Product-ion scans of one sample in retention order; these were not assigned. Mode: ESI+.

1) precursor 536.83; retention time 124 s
<peaks>
299.060: 100
495.794: 48
467.800: 45
485.814: 40
167.055: 35
300.059: 27
107.967: 24
428.852: 15
223.063: 15
415.035: 13
239.094: 8
473.805: 8
300.914: 8
359.028: 8
513.809: 8
486.817: 8
92.039: 7
478.796: 7
416.035: 7
282.903: 7
496.804: 7
450.795: 7
</peaks>

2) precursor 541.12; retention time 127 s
<peaks>
541.121: 100
428.852: 39
452.829: 21
466.813: 21
446.860: 21
430.844: 20
429.851: 10
496.819: 9
459.806: 8
448.862: 8
477.814: 8
458.799: 8
470.840: 7
460.308: 7
447.863: 7
450.819: 6
232.928: 6
500.845: 6
467.818: 6
462.810: 6
486.311: 5
197.818: 5
</peaks>

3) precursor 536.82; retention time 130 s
<peaks>
299.060: 100
167.055: 48
495.795: 41
485.813: 37
467.801: 31
300.060: 30
415.034: 23
301.058: 18
513.806: 15
468.807: 14
359.027: 13
107.967: 13
416.035: 12
239.094: 12
477.790: 11
344.973: 11
428.851: 7
496.800: 6
472.811: 6
281.050: 6
466.814: 5
149.044: 5
</peaks>

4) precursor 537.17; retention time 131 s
<peaks>
299.060: 100
428.853: 66
446.862: 55
167.055: 46
495.796: 44
467.800: 40
300.062: 39
485.810: 33
415.035: 26
107.967: 23
477.784: 17
301.060: 16
239.093: 16
513.808: 15
282.904: 15
496.806: 14
300.915: 13
359.027: 13
464.872: 11
469.805: 8
91.058: 7
344.976: 7
</peaks>

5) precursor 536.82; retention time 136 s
<peaks>
299.060: 100
167.055: 36
485.810: 34
300.061: 32
495.795: 29
467.797: 25
428.854: 21
415.033: 18
446.864: 18
359.028: 13
239.094: 13
301.058: 12
513.808: 12
107.967: 11
416.034: 11
92.046: 9
344.973: 6
496.797: 6
477.784: 6
91.058: 6
506.815: 5
468.807: 5
</peaks>

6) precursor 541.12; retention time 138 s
<peaks>
500.848: 100
501.850: 35
518.857: 24
541.119: 24
482.835: 21
496.833: 12
232.927: 12
428.851: 10
479.820: 9
250.937: 9
519.855: 9
470.828: 8
461.834: 8
484.822: 8
490.834: 8
481.833: 8
483.840: 7
523.864: 7
362.884: 7
346.909: 6
462.826: 4
466.821: 4
</peaks>

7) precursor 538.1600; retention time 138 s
<peaks>
299.061: 100
428.852: 80
446.868: 53
167.055: 50
498.865: 49
470.838: 44
300.060: 44
460.841: 41
477.823: 40
469.838: 40
301.057: 36
471.821: 33
475.824: 31
472.829: 31
490.842: 30
478.836: 29
462.832: 29
467.809: 29
516.848: 28
476.826: 28
452.350: 24
488.834: 15
</peaks>

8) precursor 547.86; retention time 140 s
<peaks>
428.852: 100
488.834: 65
469.831: 49
446.861: 49
480.851: 49
477.832: 48
463.831: 44
232.927: 41
500.838: 40
481.834: 39
492.827: 38
482.838: 38
488.341: 37
462.836: 36
250.937: 35
495.831: 34
468.844: 34
476.835: 33
494.833: 33
465.831: 33
493.825: 33
499.833: 33
</peaks>

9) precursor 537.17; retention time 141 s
<peaks>
299.060: 100
466.873: 37
372.943: 33
167.055: 30
478.837: 30
469.837: 28
479.844: 28
300.060: 26
481.348: 25
232.927: 25
234.960: 24
250.938: 24
480.846: 23
477.833: 23
456.855: 22
480.351: 22
449.849: 22
467.876: 22
446.855: 21
448.850: 21
463.849: 21
472.842: 20
</peaks>

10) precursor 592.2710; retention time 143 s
<peaks>
160.096: 100
178.107: 30
232.927: 16
250.937: 12
521.830: 11
526.824: 10
518.821: 10
234.961: 10
517.825: 9
531.827: 9
524.810: 8
527.331: 8
537.822: 8
523.820: 8
512.814: 8
536.327: 7
503.819: 7
535.828: 7
536.833: 7
522.830: 7
529.825: 7
534.826: 7
</peaks>

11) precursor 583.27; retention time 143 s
<peaks>
160.096: 100
232.927: 44
178.107: 33
250.937: 32
234.960: 27
514.827: 24
517.827: 23
526.839: 22
538.831: 20
507.828: 20
496.836: 20
515.827: 19
503.822: 19
216.950: 19
513.821: 18
497.832: 18
520.820: 17
528.827: 17
537.838: 17
527.832: 17
529.828: 16
536.831: 16
</peaks>

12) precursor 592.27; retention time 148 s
<peaks>
272.943: 100
90.977: 67
226.950: 34
158.963: 29
204.956: 27
273.944: 22
274.941: 20
466.866: 19
160.096: 16
494.862: 13
318.936: 11
458.853: 8
476.867: 8
350.891: 7
362.884: 7
518.810: 6
304.895: 6
320.933: 6
478.874: 6
288.921: 6
205.958: 6
467.866: 6
</peaks>

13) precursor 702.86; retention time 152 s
<peaks>
226.950: 100
362.924: 11
158.963: 11
90.977: 7
294.937: 4
227.954: 3
430.911: 2
</peaks>

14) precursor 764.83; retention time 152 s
<peaks>
288.920: 100
226.950: 16
356.907: 12
242.924: 10
424.894: 10
90.977: 6
158.963: 6
220.933: 5
289.923: 5
272.943: 3
106.950: 3
174.937: 2
</peaks>

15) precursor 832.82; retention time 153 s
<peaks>
288.920: 100
424.894: 20
226.950: 20
356.907: 14
242.924: 13
90.977: 7
158.963: 6
289.923: 6
272.943: 4
220.933: 3
106.950: 3
174.938: 2
425.899: 1
362.924: 1
357.911: 1
340.929: 1
304.893: 1
408.917: 1
290.918: 1
</peaks>

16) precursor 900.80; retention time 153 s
<peaks>
424.894: 100
288.920: 91
356.907: 28
226.950: 22
492.882: 19
242.924: 16
425.897: 9
408.917: 6
560.869: 6
362.925: 5
158.963: 5
289.923: 4
378.898: 4
220.933: 3
272.942: 3
430.911: 3
628.854: 2
357.911: 2
493.887: 2
426.894: 2
340.930: 2
310.911: 2
</peaks>

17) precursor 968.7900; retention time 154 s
<peaks>
424.894: 100
288.920: 64
492.881: 25
356.907: 22
226.950: 21
242.924: 15
560.870: 10
425.898: 9
408.918: 7
362.924: 6
378.899: 5
430.911: 4
158.963: 4
289.922: 4
493.886: 3
628.856: 3
220.933: 3
272.943: 2
446.886: 2
696.838: 2
690.828: 2
357.909: 2
</peaks>

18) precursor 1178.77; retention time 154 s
<peaks>
430.912: 100
362.924: 78
226.950: 70
498.899: 24
566.887: 13
158.963: 12
90.977: 10
294.937: 8
431.915: 7
242.924: 4
363.928: 3
634.872: 3
227.954: 3
702.861: 3
499.899: 2
106.950: 1
122.924: 1
770.850: 1
174.937: 1
838.834: 1
432.915: 1
</peaks>

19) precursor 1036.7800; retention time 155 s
<peaks>
424.894: 100
288.920: 91
226.950: 36
242.924: 28
356.907: 27
492.882: 16
425.897: 9
90.977: 9
158.963: 9
362.925: 9
408.917: 6
378.899: 6
106.950: 5
560.869: 5
272.943: 4
289.922: 4
174.938: 4
430.911: 4
340.930: 3
310.912: 3
122.924: 2
357.908: 2
</peaks>

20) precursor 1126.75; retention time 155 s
<peaks>
446.886: 100
430.912: 83
378.898: 69
242.924: 54
362.924: 50
226.950: 44
514.873: 33
498.899: 28
582.860: 20
566.886: 18
447.897: 15
310.911: 13
702.860: 12
634.873: 11
770.849: 10
650.848: 9
838.835: 9
158.963: 8
906.823: 7
718.833: 7
515.884: 6
174.937: 6
</peaks>

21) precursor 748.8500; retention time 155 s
<peaks>
226.950: 100
272.943: 41
158.963: 20
90.977: 15
340.930: 11
242.924: 8
273.945: 7
408.917: 6
106.951: 4
122.924: 4
304.895: 4
258.898: 4
288.920: 4
362.925: 3
227.954: 3
174.938: 3
341.931: 2
204.956: 2
424.896: 2
274.940: 2
409.919: 1
440.866: 1
</peaks>

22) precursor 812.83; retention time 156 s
<peaks>
226.950: 100
430.911: 83
242.924: 64
362.924: 56
498.899: 30
566.886: 29
288.920: 26
446.885: 25
158.963: 25
378.898: 24
634.874: 15
174.937: 14
702.861: 11
294.937: 9
514.872: 9
582.860: 8
310.911: 6
431.915: 6
244.923: 6
424.894: 5
447.896: 4
650.850: 4
</peaks>

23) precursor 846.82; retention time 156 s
<peaks>
226.950: 100
430.912: 81
242.924: 60
362.925: 55
304.894: 35
566.886: 34
498.899: 31
446.886: 26
158.963: 26
378.899: 24
634.874: 21
702.861: 16
174.937: 14
440.869: 13
514.873: 10
288.920: 10
582.861: 10
294.937: 8
424.894: 7
310.912: 6
431.916: 6
650.850: 5
</peaks>

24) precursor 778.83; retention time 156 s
<peaks>
226.950: 100
430.912: 70
242.924: 61
362.924: 55
304.894: 31
158.963: 25
498.899: 24
446.885: 23
566.886: 22
378.898: 21
174.937: 13
288.920: 9
634.874: 9
294.937: 8
514.872: 7
440.868: 6
244.923: 5
431.914: 5
702.862: 5
582.859: 5
310.911: 5
424.893: 5
</peaks>

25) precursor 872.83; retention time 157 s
<peaks>
226.950: 100
430.912: 61
362.924: 49
242.924: 39
566.886: 28
158.963: 27
498.899: 25
378.898: 22
634.873: 16
258.898: 15
702.861: 15
446.885: 12
394.872: 10
294.937: 8
288.920: 7
770.848: 7
310.911: 6
326.885: 5
260.896: 5
244.923: 5
259.915: 5
462.859: 4
</peaks>

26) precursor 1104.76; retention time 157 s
<peaks>
424.894: 100
288.920: 66
226.950: 38
242.924: 27
492.882: 27
356.907: 22
158.963: 12
362.925: 11
425.897: 9
560.869: 9
90.977: 9
408.917: 9
378.899: 7
430.912: 6
106.950: 5
174.937: 5
122.924: 5
446.885: 4
289.922: 4
272.943: 3
294.937: 2
628.854: 2
</peaks>

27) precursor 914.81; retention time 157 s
<peaks>
226.950: 100
430.912: 73
242.924: 55
362.924: 48
566.886: 36
304.894: 34
498.899: 31
158.963: 28
440.868: 27
446.885: 26
702.860: 26
634.873: 25
378.898: 20
424.894: 17
288.920: 14
770.847: 13
514.873: 13
174.937: 13
582.859: 12
372.881: 9
294.937: 7
650.845: 7
</peaks>

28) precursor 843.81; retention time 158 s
<peaks>
226.950: 100
242.924: 76
424.894: 61
288.920: 49
304.894: 39
430.912: 36
362.924: 35
158.963: 33
492.882: 33
560.869: 32
628.856: 24
440.868: 19
378.898: 19
174.937: 18
446.885: 16
696.843: 15
434.851: 12
356.906: 12
508.856: 10
122.924: 10
498.900: 10
486.865: 9
</peaks>

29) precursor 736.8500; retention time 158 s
<peaks>
226.950: 100
430.912: 43
362.924: 40
242.924: 34
158.963: 30
258.898: 15
498.899: 11
566.886: 8
294.937: 8
288.920: 7
259.915: 7
378.898: 7
260.896: 5
244.922: 5
122.924: 5
227.954: 4
350.891: 4
174.937: 4
418.878: 4
106.950: 4
634.874: 3
431.915: 3
</peaks>

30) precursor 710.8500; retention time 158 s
<peaks>
226.950: 100
304.894: 63
242.924: 54
430.912: 46
362.924: 44
158.963: 27
378.899: 17
288.920: 14
446.886: 14
174.937: 13
106.950: 13
498.899: 10
294.937: 7
566.888: 7
310.911: 5
372.881: 5
244.922: 4
447.899: 4
440.868: 4
424.895: 4
363.929: 3
227.954: 3
</peaks>

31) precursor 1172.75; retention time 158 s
<peaks>
424.894: 100
288.920: 48
226.950: 43
492.882: 31
242.924: 25
356.907: 19
560.869: 15
158.964: 15
362.925: 13
90.977: 13
408.917: 10
378.899: 9
430.912: 9
425.898: 8
122.924: 7
106.951: 7
174.937: 6
446.886: 5
628.857: 4
272.944: 4
493.886: 4
289.922: 3
</peaks>

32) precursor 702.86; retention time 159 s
<peaks>
226.950: 100
362.925: 11
158.963: 10
90.977: 6
294.937: 5
227.954: 4
430.913: 2
</peaks>

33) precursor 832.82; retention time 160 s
<peaks>
288.920: 100
226.950: 19
424.894: 17
356.907: 15
242.924: 13
90.977: 8
158.963: 7
289.923: 6
272.943: 4
220.933: 4
106.950: 4
174.937: 2
243.940: 1
425.899: 1
362.923: 1
340.929: 1
357.911: 1
304.895: 1
122.924: 1
290.919: 1
408.917: 1
</peaks>

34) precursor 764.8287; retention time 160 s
<peaks>
288.920: 100
226.950: 17
356.908: 11
424.894: 9
242.924: 9
90.977: 8
158.963: 7
220.933: 5
289.923: 5
272.943: 4
106.951: 4
174.937: 3
243.943: 2
304.895: 1
340.930: 1
</peaks>

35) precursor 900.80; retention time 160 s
<peaks>
288.920: 100
424.895: 42
226.950: 30
356.907: 21
242.924: 16
90.977: 11
158.964: 10
289.923: 6
106.950: 5
425.900: 4
272.944: 4
362.924: 4
174.937: 4
220.933: 4
492.884: 3
408.918: 2
357.909: 2
340.931: 2
243.942: 2
122.924: 2
304.894: 2
290.919: 1
</peaks>

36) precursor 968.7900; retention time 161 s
<peaks>
288.920: 100
424.894: 65
226.950: 38
356.907: 23
242.924: 21
158.963: 13
90.977: 12
492.882: 8
106.950: 6
425.899: 6
289.922: 5
272.943: 5
408.919: 5
362.925: 4
174.937: 3
378.900: 3
122.924: 3
340.930: 3
243.942: 2
220.934: 2
357.911: 2
430.913: 2
</peaks>

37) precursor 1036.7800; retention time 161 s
<peaks>
424.895: 100
288.920: 95
226.951: 44
356.907: 30
242.924: 23
90.977: 17
492.882: 17
158.964: 16
425.899: 9
408.918: 9
362.925: 8
106.951: 7
174.937: 6
289.923: 5
272.943: 5
122.925: 5
378.898: 5
560.872: 4
430.912: 4
340.931: 3
243.941: 2
310.911: 2
</peaks>

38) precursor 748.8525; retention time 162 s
<peaks>
226.951: 100
272.943: 42
158.963: 25
90.977: 21
340.931: 10
273.945: 7
242.924: 5
288.920: 5
408.918: 5
106.951: 4
304.894: 4
227.954: 3
362.923: 3
174.937: 3
122.924: 3
204.957: 2
424.895: 2
274.941: 2
409.917: 1
294.938: 1
341.932: 1
258.897: 1
</peaks>

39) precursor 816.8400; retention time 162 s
<peaks>
226.951: 100
272.943: 31
90.977: 21
158.963: 20
340.930: 12
408.917: 10
242.924: 6
273.944: 6
106.951: 5
362.925: 5
288.920: 5
304.895: 4
122.924: 4
174.937: 3
341.932: 3
227.953: 3
424.894: 2
294.937: 2
439.138: 2
409.920: 2
274.941: 1
258.899: 1
</peaks>

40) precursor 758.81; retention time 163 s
<peaks>
288.921: 100
418.878: 57
226.951: 43
90.977: 42
350.890: 34
158.963: 30
304.895: 27
220.934: 14
106.951: 12
486.865: 12
242.924: 8
122.924: 6
174.938: 5
289.924: 5
272.944: 5
419.881: 5
362.923: 4
402.901: 3
334.913: 3
107.967: 2
356.907: 2
236.907: 2
</peaks>

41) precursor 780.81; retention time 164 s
<peaks>
304.895: 100
288.921: 94
226.951: 36
90.977: 26
158.963: 19
242.925: 15
439.141: 11
106.951: 10
356.908: 10
424.896: 9
372.881: 7
122.924: 7
174.938: 5
305.899: 5
220.933: 4
373.898: 4
440.869: 3
551.090: 3
306.892: 3
441.883: 3
243.940: 3
440.143: 3
</peaks>

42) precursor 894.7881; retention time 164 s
<peaks>
288.921: 100
418.878: 67
226.950: 56
90.977: 44
486.865: 44
304.895: 37
158.964: 36
106.951: 18
242.924: 18
350.890: 11
122.924: 11
174.938: 9
356.908: 7
419.882: 6
220.933: 6
424.895: 6
402.900: 5
439.142: 5
487.869: 5
289.923: 4
554.851: 4
362.925: 4
</peaks>

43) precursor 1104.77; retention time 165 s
<peaks>
424.895: 100
288.920: 72
226.951: 43
492.882: 26
242.924: 26
356.907: 23
158.963: 20
90.977: 19
106.951: 14
560.871: 10
122.924: 10
362.925: 10
425.901: 9
408.917: 8
174.937: 7
439.139: 6
378.898: 5
289.922: 4
493.888: 4
430.912: 4
272.943: 3
379.912: 3
</peaks>

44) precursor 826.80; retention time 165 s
<peaks>
288.921: 100
418.878: 64
90.977: 43
226.950: 41
158.963: 33
304.894: 31
486.865: 22
350.891: 21
106.951: 13
242.924: 11
220.934: 8
122.924: 7
174.937: 5
402.901: 5
419.882: 4
362.924: 3
356.908: 3
289.924: 3
439.140: 2
424.896: 2
487.867: 2
107.967: 2
</peaks>

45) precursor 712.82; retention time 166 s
<peaks>
288.920: 100
304.894: 90
226.951: 27
90.977: 26
158.964: 17
106.950: 10
220.934: 10
439.141: 10
242.925: 10
236.907: 7
356.907: 6
305.906: 5
122.924: 5
174.937: 4
306.893: 3
372.882: 3
509.148: 3
107.967: 3
123.941: 3
289.923: 3
373.897: 2
414.837: 2
</peaks>

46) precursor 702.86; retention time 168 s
<peaks>
226.951: 100
158.964: 12
90.977: 10
315.003: 10
362.925: 10
382.988: 9
225.034: 4
227.954: 4
361.008: 3
294.937: 3
362.864: 2
384.854: 2
450.975: 2
293.021: 2
288.921: 2
383.988: 2
242.924: 2
106.951: 1
430.852: 1
316.006: 1
452.842: 1
</peaks>

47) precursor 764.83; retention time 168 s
<peaks>
288.920: 100
226.951: 26
398.954: 22
90.977: 19
466.942: 16
158.963: 16
356.908: 12
277.088: 9
242.924: 8
225.034: 8
424.893: 8
449.060: 8
106.951: 7
431.048: 5
220.933: 5
484.940: 5
207.023: 5
427.076: 4
471.042: 4
376.972: 4
444.957: 4
289.924: 4
</peaks>

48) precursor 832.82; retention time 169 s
<peaks>
288.920: 100
226.950: 42
90.977: 29
277.088: 26
158.963: 24
398.954: 23
466.942: 22
424.896: 19
225.034: 17
449.059: 17
471.042: 16
242.925: 14
356.908: 11
106.951: 9
207.024: 8
534.925: 8
606.957: 7
427.078: 7
122.924: 7
409.067: 6
241.007: 6
315.001: 6
</peaks>

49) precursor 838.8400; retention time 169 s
<peaks>
226.951: 100
382.989: 34
90.977: 32
362.925: 28
277.088: 27
315.002: 27
158.964: 21
450.976: 19
225.033: 17
430.912: 11
207.023: 10
612.979: 10
106.951: 9
361.009: 8
383.989: 7
242.925: 7
122.924: 7
241.008: 7
294.938: 7
498.834: 6
107.967: 6
452.841: 6
</peaks>

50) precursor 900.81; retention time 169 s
<peaks>
288.920: 100
226.950: 85
277.088: 67
90.977: 49
466.942: 45
225.033: 41
449.057: 41
158.963: 38
424.895: 38
207.023: 31
398.954: 29
242.924: 27
471.044: 25
106.951: 23
439.139: 22
534.925: 22
122.924: 22
628.943: 20
356.908: 20
673.083: 17
427.078: 17
431.051: 9
</peaks>

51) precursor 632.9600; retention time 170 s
<peaks>
315.002: 100
225.034: 65
226.951: 64
382.987: 47
472.905: 38
384.855: 27
293.021: 24
494.890: 23
454.897: 20
361.008: 19
207.023: 17
90.977: 17
362.865: 16
158.963: 15
316.868: 13
275.010: 12
422.927: 11
265.026: 10
404.918: 10
450.973: 9
431.049: 9
449.060: 9
</peaks>

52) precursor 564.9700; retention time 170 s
<peaks>
315.003: 100
225.034: 73
226.951: 59
454.897: 35
382.935: 33
382.986: 29
293.020: 28
384.855: 27
472.905: 27
316.868: 24
207.023: 21
284.885: 18
362.863: 17
275.010: 17
361.007: 15
432.907: 13
158.963: 12
265.026: 12
364.927: 12
363.031: 10
316.006: 8
247.015: 8
</peaks>

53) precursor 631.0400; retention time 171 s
<peaks>
225.034: 100
315.003: 93
472.904: 62
382.985: 50
449.059: 49
494.889: 39
288.921: 37
422.928: 37
431.049: 34
293.021: 31
404.919: 30
207.023: 29
427.078: 29
454.897: 28
548.957: 27
409.067: 26
471.042: 25
265.026: 20
90.977: 19
566.968: 19
247.016: 17
226.951: 16
</peaks>

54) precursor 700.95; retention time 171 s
<peaks>
315.003: 100
225.033: 72
226.951: 71
277.088: 64
382.987: 64
472.901: 61
540.889: 50
362.864: 45
420.798: 44
90.977: 42
207.023: 41
494.887: 40
363.033: 38
203.052: 28
158.964: 24
361.007: 24
449.061: 24
520.935: 23
439.140: 23
606.955: 21
384.856: 21
293.020: 21
</peaks>

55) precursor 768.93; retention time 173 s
<peaks>
203.052: 100
277.088: 85
306.851: 47
590.721: 42
225.034: 41
207.023: 37
164.920: 29
80.948: 23
448.784: 21
406.814: 19
92.039: 12
308.849: 11
439.138: 11
82.945: 9
284.869: 9
426.806: 9
159.062: 8
112.896: 8
185.040: 7
107.966: 7
363.031: 6
96.922: 6
</peaks>

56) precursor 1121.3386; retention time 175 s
<peaks>
1121.333: 100
203.051: 23
562.714: 22
635.174: 21
584.696: 19
277.089: 15
564.706: 15
509.142: 14
815.241: 13
439.142: 7
329.086: 5
307.100: 5
363.031: 5
722.632: 5
127.038: 5
726.628: 4
568.721: 4
349.105: 4
546.747: 4
347.093: 4
97.029: 4
937.670: 4
</peaks>

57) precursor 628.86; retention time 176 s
<peaks>
448.783: 100
306.850: 43
127.039: 40
509.147: 39
284.869: 33
164.920: 28
145.049: 25
159.065: 11
97.029: 11
322.826: 9
207.023: 5
507.126: 4
69.034: 4
286.866: 4
85.029: 4
329.082: 4
510.148: 4
450.778: 3
308.847: 3
398.805: 3
204.086: 3
305.122: 3
</peaks>

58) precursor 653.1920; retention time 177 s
<peaks>
653.187: 100
473.123: 24
440.904: 10
306.850: 10
509.147: 9
420.784: 9
164.920: 8
284.868: 8
474.128: 6
300.841: 6
92.040: 5
360.948: 5
329.082: 5
203.053: 4
277.088: 4
398.802: 3
296.863: 2
510.146: 2
180.894: 2
458.909: 2
474.881: 2
322.826: 2
</peaks>

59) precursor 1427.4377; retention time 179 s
<peaks>
1427.428: 100
127.039: 33
145.049: 23
307.101: 17
159.065: 15
163.060: 10
253.071: 10
1425.403: 9
941.273: 8
635.181: 8
509.148: 7
111.044: 7
815.245: 7
1121.332: 4
439.144: 3
329.085: 3
177.074: 3
271.080: 3
1247.366: 3
141.054: 2
465.730: 2
321.120: 2
</peaks>

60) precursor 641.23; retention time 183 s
<peaks>
159.065: 100
127.039: 83
111.044: 13
284.869: 12
113.060: 10
141.054: 9
69.034: 8
97.028: 8
160.068: 8
164.920: 7
99.044: 6
300.841: 6
462.888: 6
128.042: 5
318.845: 5
81.034: 5
173.043: 5
306.851: 4
326.074: 4
145.049: 2
129.054: 2
109.028: 2
</peaks>

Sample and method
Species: Nostoc punctiforme
Instrument: Q Exactive
Preparation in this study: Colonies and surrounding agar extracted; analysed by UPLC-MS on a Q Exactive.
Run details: strain: ATCC 29133 (PCC 73102); genotype: wild type; extract: agar surrounding colonies
Data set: Nostoc punctiforme ATCC 29133
